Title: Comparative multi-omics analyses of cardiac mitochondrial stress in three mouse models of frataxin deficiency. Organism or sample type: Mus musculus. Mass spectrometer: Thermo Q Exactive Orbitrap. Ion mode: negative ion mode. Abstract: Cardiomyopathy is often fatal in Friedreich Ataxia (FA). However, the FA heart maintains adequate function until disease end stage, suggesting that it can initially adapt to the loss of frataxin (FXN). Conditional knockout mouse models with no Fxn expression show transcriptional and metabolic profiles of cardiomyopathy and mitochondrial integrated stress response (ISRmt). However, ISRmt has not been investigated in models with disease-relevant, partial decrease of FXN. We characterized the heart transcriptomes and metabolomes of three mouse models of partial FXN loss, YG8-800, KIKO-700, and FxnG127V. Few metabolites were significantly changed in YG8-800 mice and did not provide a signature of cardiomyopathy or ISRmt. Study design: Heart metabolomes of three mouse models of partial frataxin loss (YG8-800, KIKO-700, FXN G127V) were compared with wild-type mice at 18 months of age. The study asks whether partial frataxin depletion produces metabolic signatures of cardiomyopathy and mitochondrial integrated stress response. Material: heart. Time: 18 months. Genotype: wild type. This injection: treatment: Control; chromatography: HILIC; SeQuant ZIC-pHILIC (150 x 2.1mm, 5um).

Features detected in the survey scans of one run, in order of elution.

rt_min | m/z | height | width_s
10.60 | 396.006 | 4.7e4 | 5
10.60 | 131.071 | 4.0e4 | 39
10.60 | 417.060 | 3.4e4 | 5
10.60 | 244.987 | 3.4e4 | 6
10.60 | 298.024 | 2.8e4 | 8
10.62 | 102.056 | 2.8e5 | 43
10.62 | 290.088 | 1.4e5 | 12
10.62 | 152.018 | 1.2e5 | 26
10.62 | 94.981 | 1.0e5 | 20
10.62 | 156.991 | 8.7e4 | 17
10.62 | 396.018 | 7.3e4 | 6
10.62 | 286.978 | 7.0e4 | 8
10.62 | 112.015 | 5.4e4 | 8
10.62 | 482.192 | 5.2e4 | 8
10.62 | 166.018 | 4.9e4 | 22
10.62 | 489.194 | 4.6e4 | 6
10.62 | 164.072 | 4.5e4 | 15
10.62 | 217.003 | 4.4e4 | 11
10.62 | 122.033 | 4.0e4 | 11
10.62 | 161.036 | 3.7e4 | 12
10.62 | 279.077 | 3.7e4 | 7
10.62 | 171.139 | 3.6e4 | 15
10.62 | 380.093 | 3.5e4 | 10
10.62 | 243.087 | 2.9e4 | 10
10.62 | 137.011 | 2.7e4 | 9
10.64 | 270.102 | 2.1e5 | 22
10.64 | 105.960 | 2.0e5 | 43
10.64 | 433.113 | 1.6e5 | 10
10.64 | 418.001 | 1.1e5 | 7
10.64 | 134.000 | 1.0e5 | 24
10.64 | 357.178 | 6.5e4 | 10
10.64 | 439.055 | 6.4e4 | 6
10.64 | 345.070 | 6.4e4 | 9
10.64 | 150.992 | 5.7e4 | 54
10.64 | 100.961 | 4.4e4 | 31
10.64 | 116.935 | 4.3e4 | 18
10.64 | 150.001 | 4.1e4 | 11
10.64 | 101.036 | 4.1e4 | 12
10.64 | 456.087 | 3.4e4 | 11
10.64 | 119.039 | 3.3e4 | 9
10.64 | 149.010 | 3.1e4 | 9
10.64 | 406.902 | 3.0e4 | 9
10.66 | 297.973 | 3.6e5 | 9
10.66 | 324.016 | 3.2e5 | 12
10.66 | 203.020 | 9.2e4 | 7
10.66 | 326.065 | 8.5e4 | 15
10.66 | 319.027 | 6.8e4 | 7
10.66 | 299.968 | 4.3e4 | 11
10.66 | 254.015 | 4.0e4 | 7
10.66 | 205.018 | 3.8e4 | 5
10.66 | 316.981 | 3.6e4 | 11
10.66 | 402.071 | 3.5e4 | 6
10.66 | 185.082 | 3.3e4 | 15
10.66 | 350.017 | 3.0e4 | 5
10.66 | 155.010 | 2.5e4 | 10
10.68 | 122.976 | 3.5e5 | 17
10.68 | 343.124 | 3.5e5 | 11
10.68 | 194.906 | 1.4e5 | 10
10.68 | 432.129 | 1.3e5 | 10
10.68 | 173.082 | 9.0e4 | 18
10.68 | 372.971 | 8.3e4 | 10
10.68 | 345.998 | 7.7e4 | 7
10.68 | 235.990 | 7.0e4 | 10
10.68 | 328.963 | 5.0e4 | 6
10.68 | 298.972 | 3.2e4 | 6
10.68 | 403.146 | 3.1e4 | 10
10.68 | 257.972 | 2.9e4 | 5
10.70 | 181.966 | 3.3e5 | 10
10.70 | 183.963 | 1.3e5 | 9
10.70 | 284.941 | 1.3e5 | 7
10.70 | 112.972 | 5.7e4 | 9
10.70 | 458.073 | 5.1e4 | 12
10.70 | 168.005 | 4.2e4 | 11
10.70 | 328.062 | 3.2e4 | 5
10.70 | 109.029 | 2.7e4 | 13
10.72 | 127.999 | 1.9e5 | 60
10.72 | 138.971 | 8.6e4 | 17
10.72 | 334.992 | 5.4e4 | 7
10.72 | 256.960 | 4.3e4 | 5
10.72 | 912.130 | 3.6e4 | 6
10.72 | 115.076 | 3.5e4 | 17
10.72 | 406.120 | 3.4e4 | 7
10.72 | 376.082 | 3.3e4 | 10
10.72 | 150.056 | 3.0e4 | 11
10.72 | 100.988 | 2.7e4 | 10
10.74 | 170.997 | 3.4e5 | 41
10.74 | 294.993 | 3.2e5 | 13
10.74 | 300.039 | 3.1e5 | 35
10.74 | 140.072 | 2.4e5 | 35
10.74 | 184.061 | 1.7e5 | 24
10.74 | 140.986 | 1.4e5 | 18
10.74 | 455.108 | 1.3e5 | 10
10.74 | 809.098 | 1.2e5 | 7
10.74 | 293.997 | 9.9e4 | 12
10.74 | 189.005 | 9.7e4 | 10
10.74 | 390.981 | 8.5e4 | 6
10.74 | 136.991 | 7.2e4 | 36
10.74 | 210.983 | 6.4e4 | 23
10.74 | 350.114 | 5.4e4 | 7
10.74 | 291.044 | 5.4e4 | 10
10.74 | 201.052 | 4.3e4 | 7
10.74 | 543.134 | 4.2e4 | 7
10.74 | 453.092 | 3.7e4 | 5
10.74 | 154.037 | 2.7e4 | 6
10.74 | 169.062 | 2.6e4 | 11
10.76 | 163.025 | 3.6e5 | 43
10.76 | 133.014 | 3.2e5 | 30
10.76 | 136.892 | 2.9e5 | 23
10.76 | 115.004 | 2.5e5 | 17
10.76 | 137.987 | 1.1e5 | 24
10.76 | 210.044 | 9.2e4 | 11
10.76 | 354.956 | 8.9e4 | 11
10.76 | 88.988 | 5.5e4 | 31
10.76 | 151.018 | 5.4e4 | 9
10.76 | 176.981 | 5.2e4 | 22
10.76 | 204.034 | 4.9e4 | 6
10.76 | 399.010 | 4.6e4 | 9
10.76 | 138.982 | 4.3e4 | 12
10.76 | 116.983 | 3.5e4 | 6
10.76 | 139.051 | 3.4e4 | 16
10.78 | 144.030 | 3.6e5 | 21
10.78 | 132.954 | 2.9e5 | 7
10.78 | 146.046 | 2.9e5 | 11
10.78 | 159.041 | 2.0e5 | 24
10.78 | 226.012 | 1.9e5 | 21
10.78 | 258.968 | 1.2e5 | 10
10.78 | 466.123 | 1.0e5 | 11
10.78 | 118.918 | 9.0e4 | 21
10.78 | 174.041 | 6.1e4 | 22
10.78 | 344.075 | 5.9e4 | 9
10.78 | 423.051 | 5.5e4 | 7
10.78 | 131.957 | 4.9e4 | 5
10.78 | 160.025 | 4.7e4 | 30
10.78 | 169.834 | 4.5e4 | 17
10.78 | 330.919 | 4.3e4 | 7
10.78 | 207.008 | 3.7e4 | 8
10.80 | 720.061 | 3.1e5 | 18
10.80 | 245.114 | 1.8e5 | 7
10.80 | 160.061 | 1.7e5 | 8
10.80 | 190.036 | 1.3e5 | 20
10.80 | 116.972 | 1.1e5 | 23
10.80 | 206.030 | 9.5e4 | 19
10.80 | 162.041 | 9.2e4 | 19
10.80 | 305.064 | 9.1e4 | 16
10.80 | 343.091 | 8.9e4 | 13
10.80 | 217.083 | 7.5e4 | 12
10.80 | 228.009 | 7.3e4 | 19
10.80 | 201.077 | 6.6e4 | 10
10.80 | 425.049 | 6.5e4 | 6
10.80 | 399.026 | 5.6e4 | 5
10.80 | 330.131 | 3.8e4 | 9
10.80 | 154.026 | 3.6e4 | 30
10.80 | 191.011 | 3.3e4 | 10
10.80 | 208.046 | 3.1e4 | 11
10.82 | 321.049 | 3.9e5 | 7
10.82 | 275.054 | 3.8e5 | 13
10.82 | 258.065 | 2.4e5 | 10
10.82 | 169.020 | 2.1e5 | 6
10.82 | 152.872 | 2.1e5 | 14
10.82 | 244.023 | 1.7e5 | 14
10.82 | 132.043 | 1.5e5 | 7
10.82 | 277.051 | 1.3e5 | 11
10.82 | 95.025 | 1.3e5 | 15
10.82 | 215.033 | 1.2e5 | 12
10.82 | 300.085 | 1.1e5 | 10
10.82 | 186.052 | 1.1e5 | 8
10.82 | 188.093 | 9.9e4 | 14
10.82 | 130.015 | 7.6e4 | 19
10.82 | 193.024 | 6.0e4 | 33
10.82 | 98.974 | 5.9e4 | 16
10.82 | 242.103 | 5.6e4 | 16
10.82 | 210.034 | 4.7e4 | 24
10.82 | 308.118 | 4.1e4 | 19
10.82 | 88.012 | 3.8e4 | 23
10.82 | 254.939 | 3.7e4 | 8
10.82 | 203.092 | 3.7e4 | 7
10.84 | 209.934 | 3.6e5 | 12
10.84 | 181.039 | 3.1e5 | 10
10.84 | 264.109 | 2.5e5 | 8
10.84 | 152.023 | 2.0e5 | 7
10.84 | 114.056 | 1.8e5 | 33
10.84 | 542.070 | 1.7e5 | 8
10.84 | 212.928 | 1.6e5 | 11
10.84 | 273.109 | 1.6e5 | 8
10.84 | 172.958 | 1.5e5 | 12
10.84 | 174.964 | 1.1e5 | 10
10.84 | 288.909 | 1.0e5 | 8
10.84 | 320.092 | 9.5e4 | 10
10.84 | 417.180 | 6.6e4 | 16
10.84 | 145.068 | 6.5e4 | 6
10.84 | 232.925 | 5.5e4 | 10
10.84 | 142.014 | 4.9e4 | 16
10.84 | 83.014 | 4.8e4 | 23
10.84 | 246.020 | 4.7e4 | 11
10.84 | 432.118 | 4.6e4 | 5
10.84 | 217.030 | 4.4e4 | 7
10.84 | 174.012 | 4.4e4 | 25
10.84 | 246.109 | 4.1e4 | 5
10.86 | 231.099 | 3.7e5 | 12
10.86 | 237.124 | 3.2e5 | 16
10.86 | 174.947 | 2.1e5 | 11
10.86 | 260.089 | 1.7e5 | 10
10.86 | 152.996 | 1.7e5 | 14
10.86 | 142.998 | 1.3e5 | 30
10.86 | 317.064 | 1.2e5 | 10
10.86 | 347.075 | 1.2e5 | 10
10.86 | 183.035 | 1.1e5 | 10
10.86 | 213.017 | 1.0e5 | 11
10.86 | 195.976 | 1.0e5 | 10
10.86 | 169.098 | 1.0e5 | 12
10.86 | 601.078 | 8.8e4 | 10
10.86 | 244.998 | 8.5e4 | 10
10.86 | 140.976 | 8.3e4 | 7
10.86 | 174.953 | 7.3e4 | 6
10.86 | 302.082 | 7.3e4 | 8
10.86 | 245.043 | 7.2e4 | 17
10.86 | 243.099 | 7.1e4 | 14
10.86 | 137.940 | 6.6e4 | 6
10.86 | 357.107 | 5.2e4 | 7
10.86 | 118.969 | 5.0e4 | 19
10.86 | 87.973 | 4.7e4 | 7
10.86 | 270.065 | 4.6e4 | 6
10.86 | 137.892 | 4.5e4 | 23
10.86 | 131.024 | 4.5e4 | 17
10.88 | 166.039 | 3.9e5 | 8
10.88 | 229.083 | 3.7e5 | 13
10.88 | 246.057 | 3.5e5 | 12
10.88 | 99.009 | 3.4e5 | 24
10.88 | 92.928 | 3.3e5 | 13
10.88 | 77.567 | 2.8e5 | 10
10.88 | 132.946 | 2.5e5 | 10
10.88 | 198.054 | 1.9e5 | 8
10.88 | 168.036 | 1.7e5 | 6
10.88 | 135.895 | 1.3e5 | 23
10.88 | 77.566 | 1.2e5 | 10
10.88 | 154.975 | 1.2e5 | 17
10.88 | 248.054 | 1.2e5 | 12
10.88 | 469.123 | 1.1e5 | 8
10.88 | 147.041 | 1.1e5 | 13
10.88 | 135.945 | 9.5e4 | 11
10.88 | 362.103 | 9.3e4 | 12
10.88 | 246.978 | 9.1e4 | 7
10.88 | 77.789 | 7.0e4 | 6
10.88 | 347.103 | 6.7e4 | 12
10.88 | 72.943 | 6.6e4 | 7
10.88 | 182.022 | 5.9e4 | 8
10.88 | 70.946 | 5.9e4 | 7
10.88 | 77.679 | 5.5e4 | 7
10.88 | 154.993 | 5.4e4 | 18
10.88 | 405.108 | 4.9e4 | 10
10.88 | 108.902 | 4.7e4 | 6
10.88 | 275.098 | 4.3e4 | 12
10.88 | 89.970 | 3.9e4 | 5
10.88 | 171.041 | 3.5e4 | 14
10.90 | 73.570 | 2.6e5 | 12
10.90 | 94.925 | 2.5e5 | 12
10.90 | 176.056 | 2.3e5 | 16
10.90 | 94.990 | 2.3e5 | 12
10.90 | 130.023 | 2.1e5 | 22
10.90 | 877.157 | 1.9e5 | 8
10.90 | 324.123 | 1.7e5 | 8
10.90 | 154.869 | 1.5e5 | 14
10.90 | 691.081 | 1.1e5 | 7
10.90 | 73.569 | 1.1e5 | 12
10.90 | 183.006 | 1.1e5 | 12
10.90 | 722.058 | 1.0e5 | 18
10.90 | 558.064 | 1.0e5 | 8
10.90 | 134.943 | 9.6e4 | 10
10.90 | 426.022 | 9.2e4 | 10
10.90 | 142.973 | 7.8e4 | 7
10.90 | 311.038 | 7.4e4 | 13
10.90 | 71.014 | 6.9e4 | 35
10.90 | 193.979 | 6.0e4 | 7
10.90 | 300.120 | 5.7e4 | 10
10.90 | 132.900 | 5.2e4 | 23
10.90 | 73.681 | 4.9e4 | 11
10.90 | 689.112 | 4.3e4 | 10
10.90 | 132.030 | 4.3e4 | 31
10.90 | 176.961 | 4.2e4 | 7
10.90 | 471.120 | 4.0e4 | 5
10.90 | 95.976 | 3.7e4 | 18
10.90 | 293.176 | 3.4e4 | 13
10.92 | 111.009 | 3.4e5 | 53
10.92 | 142.009 | 1.6e5 | 6
10.92 | 286.912 | 1.5e5 | 12
10.92 | 678.097 | 1.2e5 | 8
10.92 | 96.987 | 1.1e5 | 14
10.92 | 78.959 | 9.7e4 | 12
10.92 | 339.063 | 7.3e4 | 10
10.92 | 170.057 | 6.7e4 | 8
10.92 | 187.072 | 5.5e4 | 16
10.92 | 160.978 | 5.3e4 | 5
10.92 | 344.146 | 4.9e4 | 7
10.92 | 96.922 | 4.8e4 | 12
10.92 | 357.142 | 4.0e4 | 13
10.94 | 307.115 | 3.2e5 | 24
10.94 | 346.071 | 2.3e5 | 10
10.94 | 72.009 | 2.1e5 | 8
10.94 | 202.978 | 2.0e5 | 8
10.94 | 122.025 | 1.8e5 | 29
10.94 | 421.035 | 1.4e5 | 13
10.94 | 423.033 | 1.4e5 | 14
10.94 | 332.059 | 1.2e5 | 12
10.94 | 104.039 | 1.2e5 | 7
10.94 | 302.055 | 1.1e5 | 12
10.94 | 104.038 | 1.1e5 | 6
10.94 | 106.039 | 1.1e5 | 8
10.94 | 115.015 | 7.4e4 | 20
10.94 | 162.077 | 5.9e4 | 8
10.94 | 104.007 | 5.6e4 | 6
10.94 | 556.165 | 5.3e4 | 6
10.94 | 170.082 | 4.2e4 | 34
10.94 | 138.031 | 4.1e4 | 35
10.96 | 112.999 | 3.9e5 | 454
10.96 | 273.101 | 1.2e5 | 16
10.96 | 348.087 | 1.2e5 | 8
10.96 | 175.086 | 1.1e5 | 16
10.96 | 170.024 | 1.1e5 | 12
10.96 | 184.073 | 9.1e4 | 17
10.96 | 272.007 | 7.8e4 | 8
10.96 | 327.087 | 7.7e4 | 10
10.96 | 250.093 | 7.4e4 | 14
10.96 | 157.062 | 7.1e4 | 25
10.96 | 112.015 | 7.0e4 | 30
10.96 | 299.025 | 6.1e4 | 16
10.96 | 334.056 | 5.8e4 | 10
10.96 | 184.986 | 5.6e4 | 19
10.96 | 220.083 | 4.7e4 | 10
10.96 | 427.980 | 4.6e4 | 10
10.96 | 214.072 | 3.4e4 | 10
10.98 | 161.009 | 3.5e5 | 22
10.98 | 214.996 | 2.3e5 | 22
10.98 | 354.022 | 1.4e5 | 7
10.98 | 198.008 | 1.2e5 | 16
10.98 | 561.112 | 1.1e5 | 8
10.98 | 269.014 | 1.1e5 | 8
10.98 | 179.020 | 9.7e4 | 22
10.98 | 159.066 | 9.6e4 | 43
10.98 | 209.067 | 9.4e4 | 6
10.98 | 132.868 | 9.3e4 | 7
10.98 | 173.045 | 9.1e4 | 7
10.98 | 216.993 | 8.0e4 | 19
10.98 | 214.012 | 7.6e4 | 19
10.98 | 259.093 | 7.4e4 | 5
10.98 | 189.077 | 7.3e4 | 22
10.98 | 164.035 | 6.3e4 | 53
10.98 | 196.986 | 6.0e4 | 19
10.98 | 151.051 | 5.6e4 | 55
10.98 | 136.964 | 4.9e4 | 11
10.98 | 304.061 | 4.9e4 | 12
10.98 | 187.061 | 4.7e4 | 6
10.98 | 193.035 | 3.8e4 | 6
10.98 | 191.011 | 3.6e4 | 10
11.00 | 80.917 | 3.3e5 | 12
11.00 | 78.919 | 2.9e5 | 13
11.00 | 299.103 | 2.1e5 | 7
11.00 | 294.993 | 1.6e5 | 7
11.00 | 837.197 | 1.2e5 | 7
11.00 | 389.144 | 1.1e5 | 6
11.00 | 139.007 | 6.6e4 | 27
11.00 | 134.865 | 5.6e4 | 6
11.00 | 159.030 | 4.9e4 | 35
11.00 | 154.051 | 4.6e4 | 37
11.00 | 138.982 | 4.1e4 | 12
11.00 | 343.082 | 4.0e4 | 10
11.00 | 227.202 | 3.9e4 | 6
11.00 | 155.010 | 3.1e4 | 6
11.02 | 349.184 | 1.4e5 | 6
11.02 | 232.047 | 1.2e5 | 8
11.02 | 254.882 | 1.1e5 | 11
11.02 | 252.884 | 1.0e5 | 11
11.02 | 390.982 | 7.9e4 | 5
11.02 | 207.008 | 5.0e4 | 11
11.02 | 272.944 | 4.6e4 | 5
11.02 | 115.076 | 4.3e4 | 17
11.02 | 113.061 | 3.8e4 | 10
11.04 | 404.014 | 3.3e5 | 7
11.04 | 356.104 | 1.4e5 | 18
11.04 | 502.011 | 6.2e4 | 17
11.04 | 654.178 | 6.1e4 | 7
11.04 | 425.982 | 5.2e4 | 12
11.04 | 176.092 | 5.1e4 | 14
11.04 | 200.056 | 5.0e4 | 10
11.04 | 270.946 | 4.6e4 | 5
11.04 | 533.136 | 4.0e4 | 7
11.04 | 101.036 | 3.0e4 | 8
11.06 | 124.004 | 1.1e5 | 23
11.06 | 543.134 | 4.1e4 | 6
11.06 | 557.143 | 3.5e4 | 13
11.06 | 383.047 | 3.5e4 | 5
11.06 | 151.999 | 3.3e4 | 8
11.06 | 166.051 | 3.0e4 | 10
11.08 | 86.516 | 1.9e5 | 5
11.08 | 217.003 | 4.0e4 | 29
11.10 | 715.101 | 2.5e5 | 17
11.10 | 78.958 | 2.0e5 | 8
11.10 | 268.050 | 6.4e4 | 12
11.10 | 256.092 | 3.5e4 | 5
11.12 | 360.087 | 3.9e5 | 13
11.12 | 753.085 | 1.5e5 | 14
